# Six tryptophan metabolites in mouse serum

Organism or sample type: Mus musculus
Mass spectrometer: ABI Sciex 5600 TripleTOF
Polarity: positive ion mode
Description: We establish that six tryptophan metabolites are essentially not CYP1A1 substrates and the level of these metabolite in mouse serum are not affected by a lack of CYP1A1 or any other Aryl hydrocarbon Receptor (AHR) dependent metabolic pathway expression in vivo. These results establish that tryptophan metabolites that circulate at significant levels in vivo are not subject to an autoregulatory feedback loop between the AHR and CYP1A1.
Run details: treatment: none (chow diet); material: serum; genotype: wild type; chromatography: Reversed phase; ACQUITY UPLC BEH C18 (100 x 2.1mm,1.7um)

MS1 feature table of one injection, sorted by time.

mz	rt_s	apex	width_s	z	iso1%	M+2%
477.2846	712	5.0e2	16	-	-	-
577.3547	712	5.0e2	8	-	-	-
427.2068	712	3.8e2	13	-	-	-
499.2913	712	2.8e2	28	-	-	-
481.2584	712	2.6e2	23	-	-	-
621.3801	712	2.6e2	10	-	-	-
970.6934	712	2.0e2	10	-	-	-
117.9336	712	1.9e2	91	-	-	-
184.0573	712	1.8e2	26	-	-	-
353.2233	712	1.6e2	31	-	-	-
239.0914	712	1.2e2	23	-	-	-
100.9564	712	9.6e1	13	-	-	-
305.1701	715	1.9e2	21	-	-	-
55.0084	715	1.7e2	114	-	-	-
61.0393	715	1.7e2	127	-	-	-
223.0633	718	7.8e2	10	-	-	-
483.2519	718	6.6e2	8	-	-	-
373.2142	718	3.3e2	13	-	-	-
239.1630	718	2.8e2	21	-	-	-
488.3056	718	9.7e1	23	-	-	-
999.5026	720	5.8e2	18	-	-	-
342.2638	720	5.6e2	13	-	-	-
543.3202	720	4.2e2	13	-	-	-
221.1525	720	4.2e2	13	-	-	-
337.1991	720	3.4e2	18	-	-	-
999.8315	720	3.2e2	16	-	-	-
393.2162	720	2.8e2	16	-	-	-
997.4072	720	2.1e2	10	-	-	-
665.3998	720	2.0e2	23	-	-	-
303.1550	720	2.0e2	28	-	-	-
997.5985	720	2.0e2	16	-	-	-
307.1882	720	1.5e2	36	-	-	-
209.1525	720	1.4e2	21	-	-	-
84.9587	720	1.0e2	34	-	-	-
999.6085	723	3.3e2	23	-	-	-
377.2304	723	3.2e2	31	-	-	-
999.9489	723	2.3e2	18	-	-	-
251.1606	723	1.8e2	23	-	-	-
269.1738	723	1.5e2	18	-	-	-
253.1802	723	1.0e2	18	-	-	-
72.9362	723	9.0e1	41	-	-	-
473.3220	725	4.2e2	21	-	-	-
603.2852	725	2.2e2	28	-	-	-
349.1991	725	1.8e2	18	-	-	-
367.2043	725	1.5e2	28	-	-	-
186.2207	725	1.2e2	21	-	-	-
457.3266	728	6.5e2	18	-	-	-
323.1811	730	7.3e2	13	-	-	-
319.2248	730	3.9e2	10	-	-	-
441.2095	730	2.3e2	13	-	-	-
353.2298	730	1.4e2	23	-	-	-
291.1554	733	4.1e2	13	-	-	-
455.2240	733	4.1e2	10	-	-	-
283.1891	733	2.8e2	31	-	-	-
333.2072	733	2.4e2	8	-	-	-
171.1001	733	2.4e2	28	-	-	-
353.1568	736	1.3e3	13	1	26	-
253.1413	736	9.8e2	10	-	-	-
423.1968	736	9.4e2	13	-	-	-
149.0228	736	5.7e2	10	-	-	-
809.5707	736	4.0e2	16	-	-	-
425.1682	736	3.7e2	16	-	-	-
383.2047	736	3.4e2	18	-	-	-
462.2751	736	3.0e2	18	-	-	-
279.1567	736	2.9e2	16	-	-	-
140.0672	736	2.9e2	34	-	-	-
413.2608	736	2.4e2	13	-	-	-
498.2837	736	2.0e2	26	-	-	-
297.1669	736	1.9e2	21	-	-	-
315.1767	736	1.8e2	28	-	-	-
375.2124	736	1.8e2	44	-	-	-
484.2912	738	4.3e2	10	-	-	-
128.9567	738	1.3e2	18	-	-	-
485.2333	741	1.2e3	10	-	-	-
544.3375	741	8.1e2	13	-	-	-
480.2771	741	6.3e2	16	-	-	-
439.2518	741	3.9e2	18	-	-	-
506.3029	741	3.2e2	13	-	-	-
550.3314	741	3.0e2	18	-	-	-
339.2144	741	2.7e2	21	-	-	-
437.7883	741	2.2e2	10	-	-	-
321.1668	741	1.7e2	36	-	-	-
897.5302	741	1.7e2	16	-	-	-
139.1107	741	1.3e2	26	-	-	-
281.1370	743	7.3e2	8	-	-	-
572.3439	743	4.1e2	10	-	-	-
237.1469	746	9.4e2	10	-	-	-
558.3156	746	7.9e2	21	1	33	-
347.1791	746	2.9e2	28	-	-	-
409.1598	749	1.2e3	13	-	-	-
437.2123	749	9.1e2	16	-	-	-
415.2319	749	8.5e2	10	-	-	-
518.3209	749	4.6e2	18	-	-	-
482.2898	749	2.9e2	10	-	-	-
335.1821	749	2.0e2	41	-	-	-
457.3298	751	9.4e2	21	-	-	-
432.2412	751	7.9e2	21	-	-	-
464.2798	751	7.3e2	16	1	46	-
387.1767	751	4.6e2	21	-	-	-
309.2037	751	3.9e2	21	-	-	-
